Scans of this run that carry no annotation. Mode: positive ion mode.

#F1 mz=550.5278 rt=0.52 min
| MZ | RelativeIntensity (%) |
| --- | --- |
| 550.5250 | 100 |
| 487.1360 | 32 |
| 436.0813 | 31 |
| 433.1372 | 31 |
| 320.1065 | 67 |
| 253.0703 | 42 |
| 226.0777 | 31 |
| 140.0417 | 35 |
| 129.0778 | 47 |
| 116.0508 | 29 |

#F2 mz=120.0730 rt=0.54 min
| MZ | RelativeIntensity (%) |
| --- | --- |
| 120.0715 | 10 |
| 118.0772 | 24 |
| 118.0566 | 20 |
| 104.0481 | 11 |
| 103.0454 | 100 |
| 102.0391 | 31 |
| 92.0476 | 7 |
| 91.0472 | 49 |
| 78.0354 | 10 |
| 77.0331 | 14 |

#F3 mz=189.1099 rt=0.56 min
| MZ | RelativeIntensity (%) |
| --- | --- |
| 170.0157 | 6 |
| 147.1006 | 5 |
| 130.0764 | 32 |
| 129.0948 | 16 |
| 126.0823 | 8 |
| 120.0712 | 7 |
| 111.0847 | 7 |
| 100.0688 | 5 |
| 85.0767 | 9 |
| 84.0746 | 100 |

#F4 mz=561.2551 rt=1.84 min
| MZ | RelativeIntensity (%) |
| --- | --- |
| 405.1661 | 40 |
| 388.1492 | 13 |
| 387.1535 | 57 |
| 362.1588 | 39 |
| 344.1500 | 35 |
| 267.0858 | 11 |
| 249.0756 | 100 |
| 240.0705 | 19 |
| 231.0649 | 77 |
| 213.0540 | 34 |

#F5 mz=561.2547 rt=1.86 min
| MZ | RelativeIntensity (%) |
| --- | --- |
| 405.1640 | 34 |
| 388.1441 | 16 |
| 387.1544 | 40 |
| 362.1592 | 32 |
| 344.1478 | 28 |
| 250.0786 | 14 |
| 249.0756 | 100 |
| 240.0725 | 20 |
| 231.0654 | 70 |
| 213.0548 | 34 |

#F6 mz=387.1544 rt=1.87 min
| MZ | RelativeIntensity (%) |
| --- | --- |
| 249.0763 | 100 |
| 240.0683 | 36 |
| 231.0661 | 88 |
| 221.0795 | 44 |
| 213.0571 | 51 |
| 203.0694 | 59 |
| 185.0579 | 34 |
| 169.0634 | 22 |
| 167.0477 | 39 |
| 98.9867 | 21 |

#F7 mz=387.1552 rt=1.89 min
| MZ | RelativeIntensity (%) |
| --- | --- |
| 249.0744 | 93 |
| 240.0679 | 60 |
| 231.0663 | 100 |
| 223.0971 | 28 |
| 221.0803 | 47 |
| 213.0566 | 57 |
| 203.0691 | 43 |
| 185.0597 | 70 |
| 167.0493 | 58 |
| 143.0129 | 29 |

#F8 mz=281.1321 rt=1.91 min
| MZ | RelativeIntensity (%) |
| --- | --- |
| 249.0758 | 60 |
| 231.0650 | 72 |
| 221.0811 | 50 |
| 213.0532 | 54 |
| 203.0694 | 100 |
| 185.0591 | 67 |
| 167.0491 | 41 |
| 132.1014 | 32 |
| 98.9861 | 41 |
| 86.0958 | 38 |

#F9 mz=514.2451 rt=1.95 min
| MZ | RelativeIntensity (%) |
| --- | --- |
| 514.2444 | 100 |
| 256.1453 | 14 |
| 255.1456 | 73 |
| 212.1390 | 10 |
| 185.1024 | 11 |
| 175.1194 | 15 |
| 167.0813 | 34 |
| 158.0919 | 18 |
| 140.0829 | 18 |
| 129.1012 | 11 |

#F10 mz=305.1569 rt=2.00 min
| MZ | RelativeIntensity (%) |
| --- | --- |
| 305.1560 | 100 |
| 231.0618 | 8 |
| 225.0155 | 9 |
| 181.0931 | 8 |
| 160.0223 | 8 |
| 155.0798 | 9 |
| 153.1037 | 8 |
| 129.1035 | 10 |
| 127.0874 | 9 |
| 100.9897 | 9 |

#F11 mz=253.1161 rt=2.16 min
| MZ | RelativeIntensity (%) |
| --- | --- |
| 234.9506 | 100 |
| 224.0640 | 14 |
| 216.9447 | 15 |
| 198.9322 | 48 |
| 153.0536 | 16 |
| 140.0370 | 22 |
| 140.0036 | 21 |
| 130.0668 | 18 |
| 110.0707 | 23 |
| 84.0468 | 14 |

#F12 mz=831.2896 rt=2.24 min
| MZ | RelativeIntensity (%) |
| --- | --- |
| 655.2260 | 7 |
| 654.2197 | 23 |
| 517.1734 | 11 |
| 472.1525 | 7 |
| 343.1154 | 8 |
| 298.1118 | 8 |
| 297.1087 | 27 |
| 179.0742 | 12 |
| 178.0727 | 100 |
| 120.0441 | 16 |

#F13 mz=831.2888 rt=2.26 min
| MZ | RelativeIntensity (%) |
| --- | --- |
| 655.2274 | 7 |
| 654.2233 | 13 |
| 517.1752 | 7 |
| 472.1547 | 6 |
| 343.1138 | 8 |
| 298.1123 | 7 |
| 297.1084 | 30 |
| 179.0749 | 10 |
| 178.0728 | 100 |
| 120.0438 | 17 |

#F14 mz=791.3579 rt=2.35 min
| MZ | RelativeIntensity (%) |
| --- | --- |
| 791.3571 | 100 |
| 676.2982 | 34 |
| 658.2866 | 44 |
| 632.3038 | 52 |
| 614.2945 | 25 |
| 364.2002 | 22 |
| 299.1712 | 30 |
| 168.0672 | 23 |
| 136.0602 | 43 |
| 129.1022 | 39 |

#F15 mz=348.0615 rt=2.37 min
| MZ | RelativeIntensity (%) |
| --- | --- |
| 295.0869 | 82 |
| 178.0677 | 90 |
| 176.0530 | 99 |
| 149.0558 | 22 |
| 148.0472 | 27 |
| 136.0583 | 100 |
| 130.0462 | 26 |
| 120.0411 | 70 |
| 110.0206 | 21 |
| 102.0517 | 22 |

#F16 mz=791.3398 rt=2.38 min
| MZ | RelativeIntensity (%) |
| --- | --- |
| 791.3334 | 100 |
| 676.2764 | 78 |
| 658.2651 | 51 |
| 632.2874 | 50 |
| 614.2827 | 56 |
| 343.1553 | 37 |
| 286.1305 | 38 |
| 212.1363 | 32 |
| 136.0600 | 67 |
| 129.0991 | 82 |

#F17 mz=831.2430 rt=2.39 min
| MZ | RelativeIntensity (%) |
| --- | --- |
| 654.1873 | 18 |
| 517.1469 | 13 |
| 472.1278 | 8 |
| 297.0924 | 35 |
| 296.0794 | 6 |
| 295.0782 | 38 |
| 241.0676 | 6 |
| 179.0655 | 10 |
| 178.0630 | 100 |
| 120.0372 | 15 |

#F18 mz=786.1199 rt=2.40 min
| MZ | RelativeIntensity (%) |
| --- | --- |
| 440.0786 | 16 |
| 439.0760 | 100 |
| 359.1166 | 10 |
| 349.0501 | 8 |
| 348.0507 | 82 |
| 295.0759 | 12 |
| 250.0787 | 16 |
| 138.0481 | 8 |
| 136.0546 | 65 |
| 126.0468 | 8 |

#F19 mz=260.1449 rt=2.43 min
| MZ | RelativeIntensity (%) |
| --- | --- |
| 234.9386 | 17 |
| 170.0512 | 18 |
| 131.0605 | 26 |
| 130.0576 | 100 |
| 120.0724 | 95 |
| 115.0796 | 33 |
| 110.0636 | 17 |
| 103.0477 | 25 |
| 86.0900 | 26 |
| 84.0754 | 20 |

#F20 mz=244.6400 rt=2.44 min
| MZ | RelativeIntensity (%) |
| --- | --- |
| 201.1091 | 15 |
| 148.0405 | 14 |
| 147.1016 | 39 |
| 131.0781 | 14 |
| 130.0775 | 100 |
| 129.0941 | 22 |
| 115.0466 | 13 |
| 103.0483 | 25 |
| 86.0898 | 66 |
| 84.0747 | 88 |

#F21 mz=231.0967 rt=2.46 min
| MZ | RelativeIntensity (%) |
| --- | --- |
| 168.0701 | 24 |
| 167.0610 | 15 |
| 158.0854 | 100 |
| 157.0765 | 16 |
| 156.0700 | 17 |
| 154.0521 | 17 |
| 144.0663 | 12 |
| 143.0627 | 52 |
| 130.0562 | 21 |
| 128.0401 | 15 |

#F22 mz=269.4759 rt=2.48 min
| MZ | RelativeIntensity (%) |
| --- | --- |
| 267.1062 | 11 |
| 210.1473 | 12 |
| 187.0927 | 13 |
| 129.0922 | 51 |
| 121.0768 | 26 |
| 120.0707 | 100 |
| 110.0620 | 11 |
| 103.0477 | 14 |
| 91.0472 | 17 |
| 84.0746 | 35 |

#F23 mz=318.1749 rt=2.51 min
| MZ | RelativeIntensity (%) |
| --- | --- |
| 218.0059 | 20 |
| 160.1013 | 19 |
| 159.0990 | 100 |
| 143.1037 | 17 |
| 129.0900 | 40 |
| 120.0700 | 39 |
| 114.0802 | 44 |
| 110.0855 | 16 |
| 110.0606 | 24 |
| 86.0878 | 25 |

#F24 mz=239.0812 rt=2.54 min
| MZ | RelativeIntensity (%) |
| --- | --- |
| 221.0722 | 41 |
| 203.0622 | 12 |
| 193.0802 | 31 |
| 175.1080 | 10 |
| 175.0702 | 13 |
| 161.0566 | 18 |
| 148.0838 | 17 |
| 147.0787 | 100 |
| 134.0690 | 9 |
| 133.0641 | 40 |

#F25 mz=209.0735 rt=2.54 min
| MZ | RelativeIntensity (%) |
| --- | --- |
| 159.0767 | 3 |
| 131.0354 | 4 |
| 121.0728 | 13 |
| 120.0700 | 100 |
| 107.0395 | 3 |
| 104.0472 | 4 |
| 103.0447 | 42 |
| 93.0610 | 6 |
| 91.0450 | 4 |
| 77.0310 | 3 |

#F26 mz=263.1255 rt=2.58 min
| MZ | RelativeIntensity (%) |
| --- | --- |
| 263.1262 | 13 |
| 243.0178 | 8 |
| 166.0794 | 8 |
| 160.1025 | 12 |
| 141.0124 | 8 |
| 136.0656 | 8 |
| 121.0761 | 13 |
| 120.0745 | 100 |
| 110.0660 | 15 |
| 103.0479 | 29 |

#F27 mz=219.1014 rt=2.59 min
| MZ | RelativeIntensity (%) |
| --- | --- |
| 146.0869 | 23 |
| 141.0161 | 8 |
| 131.0420 | 9 |
| 129.0597 | 9 |
| 128.0528 | 15 |
| 120.0739 | 100 |
| 113.0277 | 12 |
| 105.0627 | 16 |
| 103.0478 | 37 |
| 91.0485 | 9 |

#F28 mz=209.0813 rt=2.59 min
| MZ | RelativeIntensity (%) |
| --- | --- |
| 179.1128 | 12 |
| 130.0591 | 8 |
| 121.0787 | 12 |
| 120.0747 | 100 |
| 119.0525 | 7 |
| 105.0654 | 9 |
| 104.0532 | 8 |
| 103.0482 | 65 |
| 93.0631 | 14 |
| 91.0496 | 9 |

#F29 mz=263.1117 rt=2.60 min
| MZ | RelativeIntensity (%) |
| --- | --- |
| 195.0362 | 10 |
| 179.0614 | 12 |
| 177.0265 | 14 |
| 159.0153 | 25 |
| 141.0052 | 28 |
| 136.0594 | 14 |
| 121.0713 | 25 |
| 120.0673 | 100 |
| 116.0571 | 16 |
| 103.0435 | 28 |

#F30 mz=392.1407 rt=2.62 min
| MZ | RelativeIntensity (%) |
| --- | --- |
| 263.1133 | 47 |
| 209.0699 | 45 |
| 199.0892 | 26 |
| 181.0788 | 100 |
| 167.0632 | 18 |
| 129.0885 | 31 |
| 127.0721 | 21 |
| 120.0678 | 79 |
| 110.0592 | 31 |
| 84.0722 | 18 |

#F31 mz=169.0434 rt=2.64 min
| MZ | RelativeIntensity (%) |
| --- | --- |
| 169.0433 | 100 |
| 149.0791 | 5 |
| 142.0382 | 9 |
| 141.0313 | 4 |
| 137.0807 | 4 |
| 121.0532 | 3 |
| 116.0347 | 5 |
| 115.0321 | 29 |
| 91.0366 | 3 |
| 89.0209 | 3 |

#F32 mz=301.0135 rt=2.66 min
| MZ | RelativeIntensity (%) |
| --- | --- |
| 301.0121 | 70 |
| 239.0321 | 63 |
| 237.0508 | 42 |
| 215.9865 | 35 |
| 211.0438 | 56 |
| 195.0167 | 72 |
| 177.0084 | 100 |
| 159.0019 | 85 |
| 140.9959 | 66 |
| 120.0560 | 47 |

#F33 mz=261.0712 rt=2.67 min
| MZ | RelativeIntensity (%) |
| --- | --- |
| 261.0714 | 18 |
| 190.0842 | 29 |
| 170.0614 | 13 |
| 170.0352 | 69 |
| 136.0482 | 35 |
| 121.0597 | 15 |
| 120.0564 | 100 |
| 114.0311 | 25 |
| 107.0280 | 44 |
| 103.0332 | 17 |

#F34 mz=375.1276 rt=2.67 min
| MZ | RelativeIntensity (%) |
| --- | --- |
| 188.0337 | 49 |
| 171.0791 | 10 |
| 159.0601 | 11 |
| 146.0319 | 20 |
| 130.0780 | 11 |
| 129.0763 | 100 |
| 120.0561 | 11 |
| 116.0461 | 9 |
| 110.0502 | 15 |
| 84.0627 | 23 |

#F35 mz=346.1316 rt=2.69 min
| MZ | RelativeIntensity (%) |
| --- | --- |
| 215.0602 | 7 |
| 201.0868 | 9 |
| 188.0764 | 14 |
| 187.0723 | 100 |
| 170.0507 | 11 |
| 141.0745 | 30 |
| 128.0456 | 9 |
| 120.0580 | 9 |
| 110.0496 | 10 |
| 86.0783 | 11 |

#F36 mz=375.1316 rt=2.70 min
| MZ | RelativeIntensity (%) |
| --- | --- |
| 356.0879 | 14 |
| 227.0709 | 16 |
| 210.0809 | 16 |
| 209.0679 | 32 |
| 188.0339 | 26 |
| 181.0066 | 18 |
| 129.0781 | 100 |
| 120.0582 | 16 |
| 110.0501 | 24 |
| 84.0653 | 34 |

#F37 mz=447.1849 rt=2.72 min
| MZ | RelativeIntensity (%) |
| --- | --- |
| 286.1066 | 25 |
| 213.0951 | 24 |
| 201.0966 | 100 |
| 189.0648 | 30 |
| 171.0562 | 23 |
| 155.0608 | 36 |
| 136.0564 | 54 |
| 129.0845 | 45 |
| 127.0692 | 32 |
| 120.0635 | 37 |

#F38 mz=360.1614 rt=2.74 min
| MZ | RelativeIntensity (%) |
| --- | --- |
| 360.1606 | 12 |
| 264.1199 | 12 |
| 263.1165 | 100 |
| 217.1155 | 18 |
| 201.1075 | 4 |
| 166.0718 | 5 |
| 126.0426 | 5 |
| 120.0697 | 19 |
| 116.0605 | 11 |
| 98.0514 | 10 |

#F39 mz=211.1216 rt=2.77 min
| MZ | RelativeIntensity (%) |
| --- | --- |
| 211.1208 | 46 |
| 183.1296 | 31 |
| 155.1372 | 10 |
| 155.0616 | 9 |
| 154.0571 | 100 |
| 153.0495 | 19 |
| 138.1127 | 41 |
| 114.0782 | 15 |
| 98.0482 | 18 |
| 86.0874 | 15 |

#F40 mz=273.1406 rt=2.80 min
| MZ | RelativeIntensity (%) |
| --- | --- |
| 211.1153 | 30 |
| 189.0963 | 41 |
| 165.1132 | 19 |
| 147.0922 | 23 |
| 136.0784 | 12 |
| 130.0663 | 57 |
| 129.0829 | 97 |
| 126.0723 | 13 |
| 85.0687 | 13 |
| 84.0689 | 100 |

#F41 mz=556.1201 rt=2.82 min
| MZ | RelativeIntensity (%) |
| --- | --- |
| 538.1108 | 27 |
| 426.0757 | 76 |
| 311.9923 | 16 |
| 309.9980 | 100 |
| 295.0543 | 35 |
| 277.0459 | 72 |
| 188.9963 | 19 |
| 155.0597 | 16 |
| 149.0530 | 42 |
| 129.0844 | 35 |

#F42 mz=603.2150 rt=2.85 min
| MZ | RelativeIntensity (%) |
| --- | --- |
| 357.1743 | 71 |
| 260.1321 | 33 |
| 211.1210 | 49 |
| 184.1306 | 25 |
| 183.1298 | 100 |
| 171.0575 | 46 |
| 147.0599 | 42 |
| 129.0880 | 35 |
| 127.0716 | 24 |
| 115.0750 | 17 |

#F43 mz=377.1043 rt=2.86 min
| MZ | RelativeIntensity (%) |
| --- | --- |
| 263.1107 | 23 |
| 243.0625 | 37 |
| 235.0831 | 25 |
| 209.0726 | 32 |
| 171.0584 | 26 |
| 129.0882 | 30 |
| 120.0670 | 100 |
| 116.0572 | 37 |
| 110.0594 | 42 |
| 84.0711 | 21 |

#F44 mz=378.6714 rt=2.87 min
| MZ | RelativeIntensity (%) |
| --- | --- |
| 263.1158 | 56 |
| 251.1260 | 27 |
| 235.0885 | 21 |
| 224.1541 | 18 |
| 178.1172 | 20 |
| 136.0617 | 18 |
| 130.0495 | 20 |
| 129.0905 | 50 |
| 120.0696 | 61 |
| 110.0616 | 100 |

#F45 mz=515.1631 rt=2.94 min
| MZ | RelativeIntensity (%) |
| --- | --- |
| 515.1636 | 100 |
| 417.1063 | 16 |
| 416.1043 | 96 |
| 399.0802 | 66 |
| 301.0888 | 19 |
| 269.0327 | 14 |
| 155.0659 | 16 |
| 129.0899 | 32 |
| 120.0686 | 40 |
| 110.0591 | 17 |

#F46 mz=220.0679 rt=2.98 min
| MZ | RelativeIntensity (%) |
| --- | --- |
| 172.0711 | 56 |
| 151.0380 | 15 |
| 150.0354 | 22 |
| 135.0080 | 20 |
| 133.0126 | 67 |
| 127.0736 | 18 |
| 126.0723 | 65 |
| 104.0376 | 100 |
| 102.0383 | 18 |
| 96.0650 | 34 |

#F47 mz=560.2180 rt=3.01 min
| MZ | RelativeIntensity (%) |
| --- | --- |
| 246.0942 | 13 |
| 245.0903 | 100 |
| 187.1255 | 17 |
| 171.0589 | 26 |
| 169.0816 | 43 |
| 141.0883 | 40 |
| 129.0902 | 22 |
| 127.0737 | 16 |
| 120.0689 | 23 |
| 86.0875 | 15 |

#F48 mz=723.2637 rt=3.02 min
| MZ | RelativeIntensity (%) |
| --- | --- |
| 723.2638 | 100 |
| 625.2928 | 57 |
| 624.2001 | 40 |
| 526.2364 | 70 |
| 379.1971 | 72 |
| 197.1097 | 72 |
| 171.0598 | 48 |
| 169.1185 | 72 |
| 155.0659 | 56 |
| 129.0894 | 52 |

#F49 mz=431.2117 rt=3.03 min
| MZ | RelativeIntensity (%) |
| --- | --- |
| 229.0987 | 33 |
| 217.1145 | 6 |
| 203.1211 | 23 |
| 202.1097 | 10 |
| 201.1060 | 100 |
| 155.1052 | 6 |
| 141.0896 | 6 |
| 129.0917 | 8 |
| 120.0701 | 9 |
| 86.0885 | 25 |

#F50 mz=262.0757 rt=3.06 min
| MZ | RelativeIntensity (%) |
| --- | --- |
| 262.0763 | 100 |
| 244.0695 | 3 |
| 236.0686 | 2 |
| 235.0679 | 10 |
| 220.0768 | 3 |
| 219.0741 | 27 |
| 218.0621 | 12 |
| 217.0583 | 67 |
| 216.0520 | 3 |
| 120.0699 | 7 |

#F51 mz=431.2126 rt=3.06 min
| MZ | RelativeIntensity (%) |
| --- | --- |
| 284.0994 | 30 |
| 229.0998 | 29 |
| 203.1243 | 17 |
| 201.1064 | 100 |
| 155.0683 | 35 |
| 141.0897 | 21 |
| 129.0930 | 26 |
| 127.0744 | 15 |
| 120.0711 | 24 |
| 86.0896 | 38 |

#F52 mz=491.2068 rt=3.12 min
| MZ | RelativeIntensity (%) |
| --- | --- |
| 264.1185 | 23 |
| 263.1156 | 100 |
| 245.1072 | 29 |
| 244.1075 | 15 |
| 229.0978 | 14 |
| 201.1038 | 20 |
| 199.0928 | 13 |
| 136.0630 | 17 |
| 129.0914 | 18 |
| 120.0701 | 20 |

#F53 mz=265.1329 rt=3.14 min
| MZ | RelativeIntensity (%) |
| --- | --- |
| 253.0557 | 5 |
| 237.0833 | 6 |
| 218.0635 | 9 |
| 167.0759 | 5 |
| 166.0743 | 23 |
| 144.0706 | 9 |
| 121.0739 | 14 |
| 120.0706 | 100 |
| 107.0394 | 7 |
| 103.0473 | 11 |

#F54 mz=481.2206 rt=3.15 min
| MZ | RelativeIntensity (%) |
| --- | --- |
| 481.2209 | 100 |
| 189.0731 | 6 |
| 155.0663 | 9 |
| 141.0919 | 7 |
| 136.0628 | 7 |
| 133.0504 | 6 |
| 129.0908 | 16 |
| 120.0710 | 13 |
| 112.0755 | 6 |
| 110.0619 | 6 |

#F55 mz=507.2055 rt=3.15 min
| MZ | RelativeIntensity (%) |
| --- | --- |
| 377.1536 | 66 |
| 332.1346 | 70 |
| 229.0466 | 100 |
| 226.0995 | 34 |
| 175.0406 | 34 |
| 158.0149 | 48 |
| 143.0694 | 38 |
| 129.0912 | 82 |
| 120.0713 | 65 |
| 110.0612 | 41 |

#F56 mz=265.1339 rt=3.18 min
| MZ | RelativeIntensity (%) |
| --- | --- |
| 230.0292 | 5 |
| 185.1246 | 5 |
| 182.0646 | 12 |
| 181.0616 | 100 |
| 167.0405 | 5 |
| 154.0514 | 19 |
| 146.0517 | 8 |
| 130.0535 | 6 |
| 120.0705 | 22 |
| 98.0253 | 6 |

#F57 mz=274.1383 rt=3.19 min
| MZ | RelativeIntensity (%) |
| --- | --- |
| 257.9859 | 7 |
| 239.9768 | 14 |
| 211.1143 | 8 |
| 169.0759 | 8 |
| 143.0612 | 25 |
| 121.0468 | 7 |
| 115.0708 | 100 |
| 98.0452 | 10 |
| 91.0411 | 9 |
| 86.0823 | 8 |

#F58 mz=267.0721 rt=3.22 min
| MZ | RelativeIntensity (%) |
| --- | --- |
| 267.0744 | 40 |
| 205.0645 | 35 |
| 188.0449 | 61 |
| 181.0498 | 50 |
| 170.0353 | 34 |
| 159.0670 | 34 |
| 135.0735 | 36 |
| 132.0625 | 31 |
| 130.0472 | 100 |
| 120.0638 | 56 |

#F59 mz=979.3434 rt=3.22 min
| MZ | RelativeIntensity (%) |
| --- | --- |
| 979.3430 | 100 |
| 918.3535 | 1 |
| 917.3571 | 1 |
| 878.3041 | 1 |
| 577.1873 | 1 |
| 314.1256 | 3 |
| 286.0983 | 1 |
| 268.0872 | 1 |
| 172.0852 | 1 |
| 155.0606 | 1 |

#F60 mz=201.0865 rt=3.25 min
| MZ | RelativeIntensity (%) |
| --- | --- |
| 174.0770 | 36 |
| 171.0773 | 26 |
| 160.0836 | 18 |
| 159.0809 | 64 |
| 142.0540 | 46 |
| 132.0718 | 100 |
| 130.0542 | 24 |
| 115.0445 | 36 |
| 91.0459 | 33 |
| 89.0334 | 18 |

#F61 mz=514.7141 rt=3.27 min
| MZ | RelativeIntensity (%) |
| --- | --- |
| 235.0762 | 18 |
| 212.0892 | 100 |
| 203.0531 | 21 |
| 184.0957 | 19 |
| 183.1375 | 49 |
| 167.0705 | 23 |
| 157.0505 | 17 |
| 148.0505 | 36 |
| 130.0410 | 19 |
| 86.0899 | 18 |

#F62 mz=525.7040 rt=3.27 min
| MZ | RelativeIntensity (%) |
| --- | --- |
| 524.1956 | 42 |
| 416.1182 | 49 |
| 399.0920 | 46 |
| 368.1410 | 44 |
| 203.0533 | 67 |
| 175.0597 | 63 |
| 157.0499 | 100 |
| 155.0716 | 42 |
| 120.0716 | 48 |
| 86.0904 | 57 |

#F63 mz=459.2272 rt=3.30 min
| MZ | RelativeIntensity (%) |
| --- | --- |
| 361.1699 | 23 |
| 360.1669 | 61 |
| 264.1238 | 26 |
| 263.1205 | 100 |
| 197.1156 | 23 |
| 169.1209 | 29 |
| 126.0467 | 12 |
| 120.0716 | 14 |
| 110.0628 | 10 |
| 98.0530 | 13 |

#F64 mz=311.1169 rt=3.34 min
| MZ | RelativeIntensity (%) |
| --- | --- |
| 238.1063 | 39 |
| 146.0498 | 17 |
| 136.0663 | 78 |
| 121.0751 | 13 |
| 120.0715 | 81 |
| 119.0402 | 20 |
| 114.0345 | 44 |
| 113.0249 | 19 |
| 107.0414 | 100 |
| 91.0479 | 21 |

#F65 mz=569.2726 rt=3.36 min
| MZ | RelativeIntensity (%) |
| --- | --- |
| 569.2737 | 64 |
| 285.1229 | 20 |
| 284.1186 | 98 |
| 171.0641 | 13 |
| 170.0488 | 13 |
| 155.0704 | 14 |
| 132.0694 | 12 |
| 131.0585 | 15 |
| 130.0561 | 100 |
| 129.0944 | 14 |

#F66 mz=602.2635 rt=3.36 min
| MZ | RelativeIntensity (%) |
| --- | --- |
| 565.2748 | 53 |
| 560.2344 | 60 |
| 517.2623 | 45 |
| 230.1235 | 86 |
| 226.1027 | 100 |
| 209.0776 | 65 |
| 181.0850 | 86 |
| 166.0413 | 60 |
| 115.0771 | 48 |
| 86.0897 | 47 |

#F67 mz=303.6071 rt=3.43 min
| MZ | RelativeIntensity (%) |
| --- | --- |
| 297.0181 | 36 |
| 289.0929 | 24 |
| 287.0370 | 37 |
| 283.0428 | 41 |
| 270.0894 | 38 |
| 269.0264 | 58 |
| 251.0162 | 56 |
| 223.0240 | 59 |
| 158.0035 | 88 |
| 139.9927 | 100 |

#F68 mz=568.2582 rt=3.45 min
| MZ | RelativeIntensity (%) |
| --- | --- |
| 409.1808 | 8 |
| 338.1118 | 21 |
| 328.2009 | 21 |
| 284.1042 | 8 |
| 241.0661 | 8 |
| 231.1542 | 10 |
| 197.1153 | 27 |
| 186.1117 | 8 |
| 170.1251 | 11 |
| 169.1221 | 100 |

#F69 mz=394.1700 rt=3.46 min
| MZ | RelativeIntensity (%) |
| --- | --- |
| 236.0950 | 5 |
| 235.0917 | 37 |
| 218.0656 | 11 |
| 201.1088 | 6 |
| 189.0897 | 6 |
| 176.0589 | 3 |
| 130.0561 | 9 |
| 121.0751 | 8 |
| 120.0725 | 100 |
| 103.0470 | 3 |

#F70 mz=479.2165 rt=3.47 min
| MZ | RelativeIntensity (%) |
| --- | --- |
| 263.0844 | 32 |
| 236.0954 | 17 |
| 235.0921 | 100 |
| 218.0664 | 8 |
| 217.1401 | 13 |
| 189.0889 | 10 |
| 187.1306 | 7 |
| 130.0559 | 7 |
| 129.0939 | 8 |
| 120.0729 | 52 |

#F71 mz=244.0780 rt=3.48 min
| MZ | RelativeIntensity (%) |
| --- | --- |
| 197.1156 | 100 |
| 169.1210 | 80 |
| 152.0993 | 13 |
| 141.0925 | 59 |
| 124.0685 | 14 |
| 113.0982 | 25 |
| 101.0662 | 13 |
| 86.0926 | 15 |
| 84.0738 | 13 |
| 84.0380 | 13 |

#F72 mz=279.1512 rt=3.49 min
| MZ | RelativeIntensity (%) |
| --- | --- |
| 232.0772 | 15 |
| 204.0308 | 15 |
| 201.0356 | 21 |
| 169.9814 | 20 |
| 159.0598 | 21 |
| 152.0611 | 15 |
| 149.0597 | 32 |
| 121.0701 | 17 |
| 120.0730 | 100 |
| 86.0894 | 33 |

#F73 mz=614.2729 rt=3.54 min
| MZ | RelativeIntensity (%) |
| --- | --- |
| 475.1794 | 33 |
| 474.1803 | 100 |
| 363.1563 | 39 |
| 346.1301 | 46 |
| 278.1320 | 59 |
| 226.1044 | 32 |
| 181.0862 | 51 |
| 129.0937 | 52 |
| 120.0741 | 92 |
| 110.0642 | 55 |

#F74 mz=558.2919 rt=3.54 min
| MZ | RelativeIntensity (%) |
| --- | --- |
| 361.1714 | 26 |
| 360.1689 | 100 |
| 264.1259 | 15 |
| 263.1224 | 96 |
| 199.1314 | 6 |
| 195.1003 | 6 |
| 171.1382 | 9 |
| 129.0929 | 8 |
| 126.0452 | 7 |
| 86.0914 | 5 |

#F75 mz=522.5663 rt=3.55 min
| MZ | RelativeIntensity (%) |
| --- | --- |
| 394.1203 | 100 |
| 261.1071 | 49 |
| 233.1125 | 34 |
| 233.0818 | 40 |
| 217.1183 | 37 |
| 158.0514 | 33 |
| 149.0651 | 60 |
| 136.0666 | 45 |
| 129.0931 | 64 |
| 120.0727 | 74 |

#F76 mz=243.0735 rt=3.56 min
| MZ | RelativeIntensity (%) |
| --- | --- |
| 243.0726 | 30 |
| 216.0648 | 66 |
| 200.0692 | 29 |
| 199.0579 | 25 |
| 198.0543 | 88 |
| 195.0802 | 22 |
| 173.0769 | 22 |
| 172.0770 | 100 |
| 170.0615 | 30 |
| 145.0671 | 63 |

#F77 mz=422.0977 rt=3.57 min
| MZ | RelativeIntensity (%) |
| --- | --- |
| 422.0973 | 25 |
| 272.0483 | 9 |
| 271.0438 | 55 |
| 153.0638 | 15 |
| 152.0616 | 100 |
| 135.0559 | 9 |
| 134.0517 | 65 |
| 129.0969 | 4 |
| 124.0689 | 5 |
| 120.0747 | 4 |

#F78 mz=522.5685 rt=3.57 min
| MZ | RelativeIntensity (%) |
| --- | --- |
| 394.1204 | 29 |
| 261.1077 | 82 |
| 245.1146 | 44 |
| 217.1210 | 52 |
| 149.0640 | 54 |
| 136.0680 | 65 |
| 129.0955 | 70 |
| 120.0732 | 100 |
| 110.0649 | 31 |
| 86.0906 | 37 |

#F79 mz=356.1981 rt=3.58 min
| MZ | RelativeIntensity (%) |
| --- | --- |
| 198.1183 | 7 |
| 197.1176 | 100 |
| 169.1226 | 11 |
| 166.0490 | 12 |
| 132.0946 | 45 |
| 130.0569 | 10 |
| 129.0599 | 49 |
| 120.0750 | 12 |
| 86.0911 | 76 |
| 84.0399 | 39 |

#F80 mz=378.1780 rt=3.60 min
| MZ | RelativeIntensity (%) |
| --- | --- |
| 378.1784 | 93 |
| 303.0821 | 19 |
| 265.1006 | 100 |
| 257.1090 | 20 |
| 247.0893 | 24 |
| 219.1016 | 22 |
| 194.0953 | 19 |
| 152.0226 | 31 |
| 120.0734 | 74 |
| 100.0153 | 18 |

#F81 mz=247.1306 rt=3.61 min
| MZ | RelativeIntensity (%) |
| --- | --- |
| 175.1221 | 8 |
| 174.1178 | 46 |
| 156.0813 | 8 |
| 121.0772 | 12 |
| 120.0741 | 100 |
| 117.0631 | 10 |
| 113.0284 | 16 |
| 105.0635 | 7 |
| 103.0481 | 19 |
| 91.0485 | 9 |

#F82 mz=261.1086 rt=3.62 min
| MZ | RelativeIntensity (%) |
| --- | --- |
| 188.0598 | 67 |
| 170.0502 | 29 |
| 159.0830 | 100 |
| 146.0519 | 77 |
| 144.0726 | 21 |
| 143.0632 | 13 |
| 142.0565 | 20 |
| 132.0728 | 33 |
| 130.0571 | 35 |
| 118.0576 | 30 |

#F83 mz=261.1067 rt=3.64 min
| MZ | RelativeIntensity (%) |
| --- | --- |
| 188.0600 | 46 |
| 170.0477 | 21 |
| 159.0829 | 100 |
| 146.0506 | 84 |
| 144.0726 | 18 |
| 143.0629 | 22 |
| 142.0562 | 18 |
| 136.9206 | 19 |
| 132.0711 | 33 |
| 118.0583 | 43 |

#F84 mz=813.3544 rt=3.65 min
| MZ | RelativeIntensity (%) |
| --- | --- |
| 813.3617 | 19 |
| 314.1500 | 18 |
| 264.1286 | 14 |
| 263.1219 | 100 |
| 171.0649 | 14 |
| 169.1248 | 13 |
| 129.0937 | 29 |
| 127.0750 | 14 |
| 120.0721 | 19 |
| 115.0789 | 18 |

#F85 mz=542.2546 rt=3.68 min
| MZ | RelativeIntensity (%) |
| --- | --- |
| 341.1697 | 32 |
| 264.1304 | 33 |
| 263.1312 | 100 |
| 169.1278 | 58 |
| 166.0809 | 33 |
| 136.0731 | 42 |
| 129.0970 | 90 |
| 120.0756 | 65 |
| 110.0662 | 50 |
| 84.0768 | 34 |

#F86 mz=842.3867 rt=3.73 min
| MZ | RelativeIntensity (%) |
| --- | --- |
| 842.3893 | 100 |
| 820.3641 | 7 |
| 745.3375 | 13 |
| 643.9775 | 9 |
| 224.1144 | 21 |
| 187.1017 | 7 |
| 171.0673 | 8 |
| 155.0729 | 8 |
| 129.0949 | 12 |
| 120.0746 | 19 |

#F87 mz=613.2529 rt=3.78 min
| MZ | RelativeIntensity (%) |
| --- | --- |
| 613.2516 | 100 |
| 548.2349 | 29 |
| 547.7355 | 62 |
| 524.7322 | 46 |
| 502.7227 | 33 |
| 498.2040 | 33 |
| 475.7025 | 29 |
| 475.2015 | 37 |
| 467.1958 | 31 |
| 181.0885 | 32 |

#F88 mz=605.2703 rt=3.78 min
| MZ | RelativeIntensity (%) |
| --- | --- |
| 566.2322 | 78 |
| 434.1773 | 27 |
| 428.1692 | 31 |
| 323.1564 | 29 |
| 226.1068 | 55 |
| 209.0818 | 100 |
| 198.1127 | 35 |
| 181.0883 | 65 |
| 150.0517 | 40 |
| 115.0798 | 49 |

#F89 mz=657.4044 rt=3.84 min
| MZ | RelativeIntensity (%) |
| --- | --- |
| 361.1996 | 24 |
| 360.1957 | 100 |
| 264.1456 | 13 |
| 263.1422 | 53 |
| 199.1473 | 20 |
| 197.1282 | 7 |
| 171.1518 | 9 |
| 169.1355 | 9 |
| 129.1032 | 12 |
| 126.0555 | 9 |

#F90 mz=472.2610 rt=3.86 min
| MZ | RelativeIntensity (%) |
| --- | --- |
| 472.2607 | 100 |
| 469.2551 | 14 |
| 243.1374 | 10 |
| 197.1297 | 11 |
| 188.0732 | 10 |
| 170.0628 | 11 |
| 169.1381 | 10 |
| 132.1046 | 10 |
| 129.1036 | 16 |
| 120.0849 | 11 |

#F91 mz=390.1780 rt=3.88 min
| MZ | RelativeIntensity (%) |
| --- | --- |
| 283.1149 | 9 |
| 231.0980 | 31 |
| 186.0805 | 17 |
| 156.0685 | 9 |
| 152.0990 | 8 |
| 132.0927 | 12 |
| 120.0732 | 100 |
| 110.0658 | 8 |
| 103.0475 | 11 |
| 84.0385 | 11 |

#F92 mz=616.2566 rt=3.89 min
| MZ | RelativeIntensity (%) |
| --- | --- |
| 616.2529 | 41 |
| 613.7419 | 38 |
| 613.2458 | 39 |
| 548.2266 | 30 |
| 547.7270 | 30 |
| 307.1440 | 64 |
| 181.0856 | 32 |
| 129.0954 | 55 |
| 120.0719 | 100 |
| 115.0785 | 26 |

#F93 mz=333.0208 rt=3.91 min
| MZ | RelativeIntensity (%) |
| --- | --- |
| 333.0210 | 100 |
| 331.1660 | 32 |
| 206.0603 | 11 |
| 198.9890 | 10 |
| 158.0717 | 12 |
| 154.0587 | 10 |
| 144.9971 | 13 |
| 131.0569 | 14 |
| 130.0460 | 16 |
| 108.0298 | 15 |

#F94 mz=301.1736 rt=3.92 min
| MZ | RelativeIntensity (%) |
| --- | --- |
| 261.1281 | 34 |
| 196.1465 | 31 |
| 189.0999 | 41 |
| 147.0959 | 33 |
| 130.0681 | 89 |
| 130.0490 | 37 |
| 129.0858 | 88 |
| 120.0678 | 57 |
| 95.0725 | 43 |
| 84.0705 | 100 |

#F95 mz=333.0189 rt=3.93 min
| MZ | RelativeIntensity (%) |
| --- | --- |
| 333.0174 | 100 |
| 331.1600 | 25 |
| 322.0063 | 13 |
| 263.1725 | 15 |
| 255.0328 | 16 |
| 247.0834 | 14 |
| 155.9911 | 13 |
| 120.0640 | 18 |
| 109.0327 | 15 |
| 92.0374 | 11 |

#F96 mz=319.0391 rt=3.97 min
| MZ | RelativeIntensity (%) |
| --- | --- |
| 274.0837 | 4 |
| 174.0164 | 3 |
| 167.9860 | 4 |
| 153.0653 | 5 |
| 152.0621 | 89 |
| 144.0714 | 3 |
| 135.0557 | 9 |
| 134.0527 | 100 |
| 124.0683 | 14 |
| 120.0717 | 4 |

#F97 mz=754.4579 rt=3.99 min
| MZ | RelativeIntensity (%) |
| --- | --- |
| 754.4539 | 11 |
| 395.2695 | 11 |
| 367.2742 | 6 |
| 361.1985 | 20 |
| 360.1963 | 100 |
| 297.2036 | 6 |
| 296.2003 | 36 |
| 263.1424 | 24 |
| 197.1312 | 26 |
| 169.1354 | 9 |

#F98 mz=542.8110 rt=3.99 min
| MZ | RelativeIntensity (%) |
| --- | --- |
| 361.1996 | 15 |
| 360.1953 | 78 |
| 296.2002 | 21 |
| 264.1465 | 21 |
| 263.1419 | 100 |
| 230.1165 | 30 |
| 197.1308 | 38 |
| 169.1357 | 22 |
| 120.0817 | 14 |
| 119.0821 | 16 |

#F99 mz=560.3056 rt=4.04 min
| MZ | RelativeIntensity (%) |
| --- | --- |
| 560.3071 | 100 |
| 318.1787 | 11 |
| 263.1412 | 9 |
| 233.1620 | 6 |
| 226.1569 | 6 |
| 211.1075 | 6 |
| 129.1028 | 14 |
| 128.0706 | 6 |
| 120.0799 | 13 |
| 84.0795 | 7 |

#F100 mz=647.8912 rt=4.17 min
| MZ | RelativeIntensity (%) |
| --- | --- |
| 541.3102 | 18 |
| 440.2624 | 9 |
| 361.2059 | 23 |
| 360.2015 | 100 |
| 264.1480 | 22 |
| 263.1466 | 80 |
| 211.1502 | 12 |
| 197.1340 | 15 |
| 183.1555 | 12 |
| 129.1066 | 10 |

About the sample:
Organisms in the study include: Staphylococcus aureus, Staphylococcus haemolyticus, Acinetobacter pittii, Pantoea conspicua
MS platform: maXis
Run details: method: C18 reversed phase, positive mode, maXis Impact; extract: 50% methanol; material: bacterial isolate extract
Study: Metabolome vs Metagenome Project
Keywords: Bacteria, ISS
